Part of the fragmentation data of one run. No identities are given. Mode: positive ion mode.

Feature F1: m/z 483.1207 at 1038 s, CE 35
BEGIN PEAKS
465.328 [100]
466.049 [25]
321.071 [17]
424.980 [14]
228.031 [8]
269.717 [8]
320.197 [7]
293.202 [6]
334.353 [5]
423.360 [5]
417.753 [5]
345.062 [4]
442.112 [4]
147.134 [4]
437.185 [3]
387.156 [3]
402.849 [3]
236.077 [3]
END PEAKS

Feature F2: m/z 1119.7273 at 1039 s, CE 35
BEGIN PEAKS
1087.767 [100]
1101.099 [40]
602.536 [37]
1013.634 [28]
END PEAKS

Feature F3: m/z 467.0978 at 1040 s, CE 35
BEGIN PEAKS
448.309 [100]
449.012 [77]
369.856 [71]
346.158 [47]
345.290 [41]
457.926 [17]
430.184 [17]
286.011 [13]
435.224 [13]
409.684 [11]
357.982 [11]
249.117 [11]
450.293 [10]
416.821 [10]
414.321 [9]
222.986 [9]
375.124 [9]
286.994 [8]
END PEAKS

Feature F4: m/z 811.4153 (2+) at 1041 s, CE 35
BEGIN PEAKS
736.635 [100]
680.140 [45]
737.389 [17]
722.748 [16]
788.110 [15]
1165.535 [13]
680.987 [11]
666.459 [11]
1164.526 [10]
793.331 [6]
1065.560 [6]
788.931 [6]
801.768 [6]
1066.446 [6]
1221.595 [6]
727.799 [5]
1222.592 [5]
1166.540 [5]
END PEAKS

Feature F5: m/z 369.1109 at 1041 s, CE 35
BEGIN PEAKS
207.059 [100]
249.119 [6]
130.160 [4]
351.028 [4]
327.205 [4]
189.111 [2]
333.043 [2]
174.093 [2]
190.179 [2]
328.132 [1]
315.275 [1]
162.101 [1]
325.276 [1]
292.271 [1]
352.064 [1]
END PEAKS

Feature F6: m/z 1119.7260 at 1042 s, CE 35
BEGIN PEAKS
1092.783 [100]
940.091 [99]
1039.111 [55]
501.348 [25]
780.459 [22]
680.246 [21]
1075.656 [20]
END PEAKS

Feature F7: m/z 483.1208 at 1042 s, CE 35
BEGIN PEAKS
465.320 [100]
442.064 [23]
321.179 [17]
475.380 [16]
354.083 [13]
315.079 [13]
466.069 [11]
424.424 [10]
306.365 [8]
171.921 [7]
391.049 [6]
398.360 [6]
297.185 [6]
338.061 [5]
368.900 [5]
473.955 [4]
437.377 [4]
302.230 [4]
END PEAKS

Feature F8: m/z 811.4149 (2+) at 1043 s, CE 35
BEGIN PEAKS
737.113 [100]
736.343 [86]
680.499 [50]
679.820 [40]
1164.548 [21]
788.593 [18]
722.633 [16]
1165.565 [16]
793.176 [12]
666.492 [12]
787.775 [12]
665.827 [11]
1065.531 [10]
1221.627 [8]
1222.593 [7]
794.092 [6]
994.419 [6]
727.623 [6]
END PEAKS

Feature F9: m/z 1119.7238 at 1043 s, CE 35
BEGIN PEAKS
637.229 [100]
END PEAKS

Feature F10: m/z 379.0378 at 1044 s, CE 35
BEGIN PEAKS
310.973 [100]
309.980 [30]
END PEAKS

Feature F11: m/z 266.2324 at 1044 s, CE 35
BEGIN PEAKS
238.088 [100]
202.035 [58]
248.034 [9]
166.070 [7]
251.266 [6]
167.167 [6]
173.982 [6]
249.188 [6]
220.006 [5]
223.224 [5]
179.094 [4]
224.770 [4]
138.143 [4]
203.066 [4]
239.055 [3]
220.992 [3]
222.282 [3]
207.124 [3]
END PEAKS

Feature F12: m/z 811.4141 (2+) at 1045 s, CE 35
BEGIN PEAKS
737.042 [100]
736.287 [67]
680.087 [67]
788.174 [23]
1164.600 [18]
1165.542 [17]
722.673 [16]
666.469 [13]
680.881 [11]
665.865 [11]
793.122 [8]
1222.518 [8]
1065.546 [8]
727.634 [7]
788.928 [7]
1221.608 [7]
1066.554 [7]
802.183 [5]
END PEAKS

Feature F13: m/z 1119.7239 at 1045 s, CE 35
BEGIN PEAKS
897.226 [100]
1017.595 [97]
END PEAKS

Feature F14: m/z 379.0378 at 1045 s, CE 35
BEGIN PEAKS
310.982 [100]
310.005 [29]
END PEAKS

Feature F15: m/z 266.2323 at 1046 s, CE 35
BEGIN PEAKS
237.926 [100]
202.027 [59]
250.943 [18]
174.024 [12]
222.895 [12]
249.078 [11]
166.113 [10]
247.953 [10]
250.089 [9]
175.225 [6]
224.921 [4]
203.111 [4]
220.154 [4]
238.999 [4]
195.118 [3]
243.097 [3]
221.122 [3]
167.059 [3]
END PEAKS

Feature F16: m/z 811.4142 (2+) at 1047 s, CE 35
BEGIN PEAKS
737.003 [100]
680.088 [81]
736.320 [79]
1164.511 [26]
788.532 [20]
666.046 [17]
1165.531 [16]
680.995 [15]
723.121 [15]
787.806 [13]
722.374 [12]
1065.480 [11]
1221.581 [11]
801.635 [9]
793.948 [8]
793.285 [8]
1222.606 [7]
1066.508 [7]
END PEAKS

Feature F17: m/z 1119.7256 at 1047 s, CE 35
BEGIN PEAKS
718.877 [100]
682.882 [81]
736.588 [63]
END PEAKS

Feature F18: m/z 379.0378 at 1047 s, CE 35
BEGIN PEAKS
310.954 [100]
309.987 [31]
END PEAKS

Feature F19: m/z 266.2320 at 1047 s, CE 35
BEGIN PEAKS
238.050 [100]
202.021 [53]
251.154 [18]
248.218 [11]
166.108 [10]
174.114 [8]
225.064 [7]
222.972 [4]
220.120 [4]
222.042 [3]
175.163 [3]
239.038 [3]
167.016 [3]
205.861 [2]
138.137 [2]
220.965 [2]
197.123 [2]
192.160 [1]
END PEAKS

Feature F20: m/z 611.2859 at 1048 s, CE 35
BEGIN PEAKS
449.236 [100]
398.237 [97]
448.223 [45]
397.244 [43]
578.166 [33]
450.210 [23]
399.209 [20]
195.097 [14]
366.189 [13]
369.257 [12]
437.239 [12]
579.307 [10]
236.159 [8]
436.233 [8]
368.182 [6]
196.190 [6]
365.166 [6]
593.221 [5]
END PEAKS

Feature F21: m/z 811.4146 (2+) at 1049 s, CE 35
BEGIN PEAKS
736.698 [100]
680.168 [52]
788.201 [18]
737.511 [16]
666.177 [14]
1165.504 [13]
1164.486 [12]
680.975 [12]
722.721 [10]
1222.566 [6]
793.247 [6]
727.943 [6]
1066.520 [6]
1065.457 [6]
801.768 [5]
1221.517 [5]
789.002 [5]
1166.502 [4]
END PEAKS

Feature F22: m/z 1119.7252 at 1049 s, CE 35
BEGIN PEAKS
767.233 [100]
753.658 [96]
1101.136 [90]
END PEAKS

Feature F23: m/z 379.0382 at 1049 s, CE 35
BEGIN PEAKS
310.986 [100]
309.968 [33]
END PEAKS

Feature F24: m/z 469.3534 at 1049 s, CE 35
BEGIN PEAKS
451.059 [100]
306.920 [79]
415.997 [74]
452.258 [56]
378.762 [53]
440.009 [44]
425.084 [42]
291.146 [42]
384.935 [37]
458.165 [32]
433.219 [29]
281.962 [28]
426.328 [26]
357.051 [25]
409.308 [24]
371.806 [24]
412.754 [20]
293.335 [20]
END PEAKS

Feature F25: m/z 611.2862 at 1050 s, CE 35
BEGIN PEAKS
398.226 [100]
449.227 [99]
397.232 [48]
448.251 [41]
450.236 [30]
399.322 [27]
578.205 [27]
195.110 [16]
437.217 [15]
366.207 [13]
579.232 [13]
369.324 [11]
436.202 [8]
236.180 [7]
368.249 [6]
196.107 [6]
365.174 [6]
593.300 [4]
END PEAKS

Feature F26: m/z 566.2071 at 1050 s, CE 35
BEGIN PEAKS
225.112 [100]
486.360 [47]
548.517 [41]
207.036 [32]
485.440 [25]
386.274 [18]
325.033 [16]
175.104 [12]
468.335 [11]
369.202 [10]
433.490 [8]
538.427 [8]
381.784 [8]
540.159 [6]
386.985 [6]
434.162 [5]
392.228 [5]
244.066 [5]
END PEAKS

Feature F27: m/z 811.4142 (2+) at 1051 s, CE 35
BEGIN PEAKS
736.994 [100]
680.206 [56]
736.301 [31]
788.564 [20]
1165.479 [20]
722.715 [13]
666.545 [11]
681.066 [10]
1164.512 [9]
793.634 [9]
1066.486 [8]
787.874 [8]
1222.513 [8]
1166.564 [6]
1065.517 [6]
1221.544 [6]
994.438 [4]
723.480 [4]
END PEAKS

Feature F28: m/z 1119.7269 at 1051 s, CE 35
BEGIN PEAKS
1087.210 [100]
945.099 [51]
1031.346 [35]
714.895 [32]
633.335 [15]
1089.163 [7]
END PEAKS

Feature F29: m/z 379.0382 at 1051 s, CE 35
BEGIN PEAKS
310.974 [100]
309.972 [33]
END PEAKS

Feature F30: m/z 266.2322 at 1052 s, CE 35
BEGIN PEAKS
237.906 [100]
202.069 [55]
251.039 [15]
165.924 [15]
167.051 [10]
249.990 [9]
174.031 [7]
248.893 [6]
247.919 [5]
203.179 [4]
195.156 [4]
224.994 [4]
238.988 [4]
175.058 [4]
220.124 [3]
233.860 [2]
168.066 [1]
230.121 [1]
END PEAKS

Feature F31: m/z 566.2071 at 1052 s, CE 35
BEGIN PEAKS
225.117 [100]
485.517 [33]
386.135 [25]
503.494 [22]
486.380 [21]
206.999 [19]
526.863 [18]
548.377 [13]
381.822 [12]
387.094 [12]
467.474 [12]
270.912 [8]
325.203 [7]
185.234 [4]
530.720 [4]
462.082 [3]
354.298 [2]
468.468 [1]
END PEAKS

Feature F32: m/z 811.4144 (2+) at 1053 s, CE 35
BEGIN PEAKS
736.631 [100]
680.467 [31]
679.837 [22]
737.463 [22]
788.194 [17]
1164.548 [15]
666.112 [12]
1165.546 [12]
722.656 [11]
1065.405 [7]
793.616 [7]
1221.576 [5]
1066.501 [5]
1222.579 [5]
802.043 [5]
788.941 [4]
727.734 [4]
1166.542 [3]
END PEAKS

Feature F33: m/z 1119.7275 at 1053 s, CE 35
BEGIN PEAKS
810.648 [100]
799.412 [49]
977.721 [46]
END PEAKS

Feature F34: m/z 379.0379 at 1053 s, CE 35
BEGIN PEAKS
311.026 [100]
310.143 [43]
END PEAKS

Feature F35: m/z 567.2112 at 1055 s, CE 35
BEGIN PEAKS
550.783 [100]
226.021 [72]
225.095 [66]
556.279 [47]
554.870 [45]
523.056 [42]
475.435 [42]
451.345 [34]
395.970 [32]
386.996 [30]
206.948 [25]
549.283 [25]
461.818 [25]
558.009 [25]
327.219 [23]
508.304 [21]
208.158 [16]
373.405 [16]
END PEAKS

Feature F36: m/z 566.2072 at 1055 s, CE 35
BEGIN PEAKS
225.131 [100]
548.166 [76]
207.201 [71]
525.121 [34]
384.830 [34]
324.972 [30]
385.914 [25]
361.347 [22]
382.357 [14]
511.972 [13]
486.478 [13]
396.020 [12]
552.036 [11]
455.445 [11]
331.264 [10]
454.543 [9]
492.044 [9]
512.743 [9]
END PEAKS

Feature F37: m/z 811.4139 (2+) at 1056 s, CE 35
BEGIN PEAKS
736.586 [100]
680.073 [46]
788.099 [20]
737.473 [19]
722.665 [16]
1164.525 [12]
1165.528 [12]
666.104 [11]
680.981 [8]
793.346 [8]
801.742 [7]
1065.420 [6]
727.977 [6]
1221.579 [5]
1222.625 [5]
788.982 [5]
1166.510 [4]
1066.420 [4]
END PEAKS

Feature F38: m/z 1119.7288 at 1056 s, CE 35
BEGIN PEAKS
1008.314 [100]
1039.601 [94]
669.428 [22]
982.577 [21]
734.185 [16]
END PEAKS

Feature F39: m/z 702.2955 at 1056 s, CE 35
BEGIN PEAKS
219.179 [100]
522.073 [26]
236.890 [23]
568.485 [11]
245.032 [9]
684.741 [9]
684.030 [9]
358.086 [9]
685.494 [7]
638.063 [5]
635.471 [4]
656.415 [4]
608.321 [4]
229.856 [4]
314.201 [4]
234.940 [3]
490.251 [3]
261.191 [3]
END PEAKS

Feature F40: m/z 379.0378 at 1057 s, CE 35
BEGIN PEAKS
311.006 [100]
310.158 [42]
END PEAKS

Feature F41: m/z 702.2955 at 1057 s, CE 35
BEGIN PEAKS
219.195 [100]
530.326 [12]
685.087 [11]
684.127 [9]
522.806 [8]
628.840 [7]
358.993 [6]
457.256 [4]
521.582 [4]
264.882 [4]
683.296 [4]
481.447 [3]
411.242 [3]
456.425 [3]
515.496 [2]
228.959 [2]
597.113 [2]
489.366 [2]
END PEAKS

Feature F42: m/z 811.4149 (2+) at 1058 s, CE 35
BEGIN PEAKS
736.963 [100]
680.448 [41]
736.347 [34]
788.193 [20]
679.805 [17]
1165.517 [16]
1164.495 [14]
666.117 [11]
793.516 [11]
722.735 [10]
1222.590 [7]
1066.427 [7]
728.053 [6]
723.589 [6]
1221.633 [6]
1065.506 [5]
737.909 [5]
1166.535 [5]
END PEAKS

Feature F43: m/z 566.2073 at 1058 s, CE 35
BEGIN PEAKS
550.713 [100]
505.878 [92]
436.878 [75]
486.365 [75]
531.090 [57]
449.520 [51]
311.291 [40]
520.706 [38]
556.908 [35]
351.889 [35]
225.233 [34]
396.211 [32]
481.416 [22]
548.307 [19]
234.203 [15]
287.963 [14]
462.701 [11]
339.770 [8]
END PEAKS

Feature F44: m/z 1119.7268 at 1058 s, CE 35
BEGIN PEAKS
1013.697 [100]
1091.723 [51]
970.176 [50]
878.608 [34]
609.404 [23]
END PEAKS

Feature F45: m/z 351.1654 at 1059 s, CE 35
BEGIN PEAKS
177.109 [100]
175.228 [87]
334.190 [83]
333.142 [63]
158.099 [52]
157.118 [14]
201.225 [10]
145.148 [10]
291.170 [9]
139.149 [4]
292.155 [3]
273.154 [2]
272.225 [2]
236.232 [2]
317.258 [2]
316.255 [1]
247.274 [1]
305.220 [1]
END PEAKS

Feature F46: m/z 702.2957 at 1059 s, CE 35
BEGIN PEAKS
219.202 [100]
236.836 [16]
522.288 [12]
684.469 [7]
663.428 [5]
571.227 [5]
397.413 [3]
640.978 [3]
358.078 [3]
473.128 [3]
221.097 [3]
685.267 [2]
640.292 [2]
457.922 [2]
489.458 [2]
629.106 [2]
535.389 [2]
428.992 [2]
END PEAKS

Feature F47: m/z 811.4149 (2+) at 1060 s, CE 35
BEGIN PEAKS
736.567 [100]
680.500 [28]
679.803 [22]
788.185 [17]
737.501 [17]
1164.533 [15]
666.144 [12]
1165.563 [11]
723.139 [9]
722.439 [8]
793.487 [7]
1221.557 [6]
1065.459 [6]
1222.606 [6]
1066.543 [5]
994.456 [4]
801.709 [4]
792.745 [4]
END PEAKS

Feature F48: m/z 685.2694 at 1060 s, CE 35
BEGIN PEAKS
550.579 [100]
624.349 [83]
666.783 [66]
676.531 [62]
523.015 [57]
668.637 [54]
609.621 [53]
441.190 [48]
667.649 [37]
429.862 [35]
388.885 [35]
219.143 [33]
491.332 [32]
287.914 [31]
567.072 [30]
675.765 [28]
541.946 [28]
570.536 [26]
END PEAKS

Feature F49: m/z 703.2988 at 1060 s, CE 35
BEGIN PEAKS
686.174 [100]
219.086 [98]
685.090 [92]
358.294 [38]
623.123 [35]
220.237 [26]
605.417 [25]
535.420 [25]
638.764 [23]
419.244 [21]
523.129 [20]
359.251 [19]
671.382 [18]
331.181 [17]
569.350 [16]
315.249 [14]
375.178 [13]
288.101 [13]
END PEAKS

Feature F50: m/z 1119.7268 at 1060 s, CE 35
BEGIN PEAKS
1091.501 [100]
485.452 [63]
END PEAKS

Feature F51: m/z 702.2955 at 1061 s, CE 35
BEGIN PEAKS
219.109 [100]
684.424 [19]
685.520 [16]
358.416 [14]
489.226 [14]
522.368 [11]
236.784 [11]
439.182 [8]
484.330 [7]
201.191 [6]
603.301 [5]
455.295 [5]
473.005 [5]
641.367 [4]
674.930 [4]
332.115 [4]
413.275 [4]
615.337 [3]
END PEAKS

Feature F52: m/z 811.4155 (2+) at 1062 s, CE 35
BEGIN PEAKS
736.690 [100]
680.209 [49]
737.481 [28]
788.460 [22]
1165.508 [17]
722.720 [16]
681.066 [15]
666.220 [11]
793.666 [11]
1164.431 [10]
1222.624 [8]
1066.459 [5]
1166.570 [5]
728.103 [5]
1065.526 [5]
667.011 [4]
802.052 [4]
1221.573 [3]
END PEAKS

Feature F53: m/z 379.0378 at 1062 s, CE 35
BEGIN PEAKS
310.939 [100]
310.061 [48]
END PEAKS

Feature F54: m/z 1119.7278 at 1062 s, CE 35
BEGIN PEAKS
972.421 [100]
722.378 [63]
1100.948 [56]
447.093 [20]
END PEAKS

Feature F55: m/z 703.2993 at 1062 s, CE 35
BEGIN PEAKS
685.480 [100]
220.187 [52]
474.872 [39]
219.169 [33]
542.469 [31]
667.279 [31]
568.457 [24]
397.095 [22]
369.211 [18]
676.460 [18]
531.250 [18]
523.908 [14]
398.162 [14]
580.397 [13]
420.464 [11]
500.237 [11]
590.773 [11]
295.312 [10]
END PEAKS

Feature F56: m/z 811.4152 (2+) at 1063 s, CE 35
BEGIN PEAKS
737.000 [100]
736.358 [83]
680.136 [82]
1164.525 [23]
722.724 [20]
788.551 [19]
666.166 [18]
1165.527 [17]
793.722 [15]
1065.504 [10]
787.830 [10]
680.980 [9]
1221.587 [9]
1222.567 [8]
727.779 [7]
1066.460 [7]
801.765 [6]
994.445 [6]
END PEAKS

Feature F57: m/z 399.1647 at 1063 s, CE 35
BEGIN PEAKS
237.111 [100]
163.106 [90]
131.096 [47]
201.178 [12]
161.162 [10]
219.114 [8]
205.193 [6]
174.979 [4]
286.047 [3]
380.718 [3]
187.199 [3]
292.229 [2]
324.220 [2]
189.198 [2]
298.118 [2]
251.161 [2]
367.252 [2]
255.264 [2]
END PEAKS

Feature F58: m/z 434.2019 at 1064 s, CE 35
BEGIN PEAKS
399.044 [100]
255.104 [41]
237.071 [27]
398.431 [26]
416.298 [9]
417.086 [4]
163.151 [3]
402.363 [3]
397.388 [3]
415.192 [3]
383.162 [2]
148.086 [2]
END PEAKS

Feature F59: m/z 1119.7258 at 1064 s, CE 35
BEGIN PEAKS
1060.913 [100]
997.040 [36]
916.645 [25]
769.295 [18]
1091.436 [17]
507.092 [10]
END PEAKS

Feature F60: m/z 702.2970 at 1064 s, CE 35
BEGIN PEAKS
685.569 [100]
571.255 [93]
219.155 [85]
468.828 [76]
503.468 [71]
522.392 [69]
640.142 [39]
590.549 [37]
619.827 [36]
684.482 [36]
492.008 [35]
281.257 [33]
524.146 [33]
397.411 [31]
459.392 [25]
631.760 [24]
253.125 [24]
371.002 [21]
END PEAKS

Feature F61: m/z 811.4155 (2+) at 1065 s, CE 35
BEGIN PEAKS
736.719 [100]
680.592 [55]
737.510 [36]
788.604 [22]
1165.570 [15]
679.784 [13]
666.165 [13]
793.581 [11]
722.817 [10]
1164.491 [9]
1066.534 [7]
1166.573 [6]
666.894 [6]
1222.618 [5]
1221.701 [5]
723.448 [4]
1065.529 [4]
1223.497 [4]
END PEAKS

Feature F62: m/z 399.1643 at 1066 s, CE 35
BEGIN PEAKS
237.047 [100]
163.177 [86]
131.145 [31]
201.167 [17]
219.121 [7]
205.151 [4]
251.036 [2]
147.972 [2]
286.343 [2]
332.166 [2]
367.264 [2]
354.382 [2]
371.185 [1]
133.062 [1]
284.331 [1]
END PEAKS

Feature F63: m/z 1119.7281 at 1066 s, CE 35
BEGIN PEAKS
1024.016 [100]
649.567 [24]
1101.637 [21]
1092.415 [15]
1055.211 [13]
END PEAKS

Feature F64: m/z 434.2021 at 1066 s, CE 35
BEGIN PEAKS
399.021 [100]
255.039 [44]
398.384 [39]
237.139 [31]
416.510 [7]
402.218 [4]
403.049 [3]
415.277 [2]
385.119 [2]
353.307 [2]
181.114 [2]
176.872 [1]
161.150 [1]
243.152 [1]
424.768 [1]
334.858 [1]
END PEAKS

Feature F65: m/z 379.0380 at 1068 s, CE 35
BEGIN PEAKS
310.967 [100]
310.039 [40]
END PEAKS

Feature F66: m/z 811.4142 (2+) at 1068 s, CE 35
BEGIN PEAKS
736.669 [100]
680.412 [34]
737.368 [20]
788.566 [15]
679.734 [15]
1164.568 [13]
722.762 [13]
1165.596 [10]
666.503 [9]
787.831 [7]
1222.589 [7]
1066.523 [6]
793.202 [6]
665.801 [5]
1221.559 [4]
723.556 [4]
1065.439 [4]
1166.553 [4]
END PEAKS

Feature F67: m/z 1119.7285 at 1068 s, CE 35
BEGIN PEAKS
476.175 [100]
907.557 [97]
1035.169 [61]
765.060 [27]
END PEAKS

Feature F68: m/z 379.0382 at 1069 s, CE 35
BEGIN PEAKS
310.997 [100]
309.989 [30]
END PEAKS

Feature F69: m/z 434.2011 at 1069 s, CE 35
BEGIN PEAKS
398.845 [100]
255.209 [31]
237.029 [26]
416.325 [7]
181.103 [5]
424.659 [4]
402.300 [4]
408.655 [4]
131.060 [3]
421.960 [3]
420.230 [2]
348.303 [2]
313.076 [1]
219.220 [1]
340.918 [1]
END PEAKS

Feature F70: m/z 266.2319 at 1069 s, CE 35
BEGIN PEAKS
237.927 [100]
249.210 [44]
202.102 [43]
250.952 [17]
166.131 [11]
167.030 [11]
223.015 [10]
174.024 [7]
121.147 [6]
224.978 [6]
250.082 [4]
219.955 [4]
120.121 [4]
210.050 [4]
221.042 [3]
239.139 [3]
232.131 [3]
234.086 [2]
END PEAKS

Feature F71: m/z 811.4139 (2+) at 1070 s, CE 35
BEGIN PEAKS
736.683 [100]
680.437 [40]
737.495 [29]
679.808 [16]
788.173 [15]
1165.540 [14]
723.086 [14]
666.238 [12]
1164.554 [11]
793.787 [10]
788.949 [10]
1222.554 [7]
1065.488 [5]
801.756 [4]
1221.625 [4]
1066.531 [4]
994.399 [4]
722.342 [4]
END PEAKS

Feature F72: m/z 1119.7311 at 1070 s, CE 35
BEGIN PEAKS
1019.420 [100]
1016.257 [93]
1086.774 [73]
572.737 [58]
1008.463 [25]
END PEAKS

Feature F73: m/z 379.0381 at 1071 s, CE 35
BEGIN PEAKS
311.004 [100]
310.146 [43]
END PEAKS

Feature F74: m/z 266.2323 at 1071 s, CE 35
BEGIN PEAKS
238.000 [100]
202.024 [59]
249.067 [47]
251.047 [21]
166.028 [12]
174.102 [10]
248.018 [9]
120.025 [9]
239.002 [6]
167.034 [6]
250.079 [6]
235.838 [4]
203.067 [3]
138.174 [3]
225.059 [3]
224.022 [2]
261.905 [2]
252.743 [2]
END PEAKS

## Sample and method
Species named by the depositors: Brassica oleracea var. capitata
Acquired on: LTQ-FT (Thermo Fisher Scientific)
Sample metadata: cultivar: Hatukoi; tissue: leaf; organism: Brassica oleracea var. capitata
Title: Comparison of leaf metabolites among cabbage varieties
Repository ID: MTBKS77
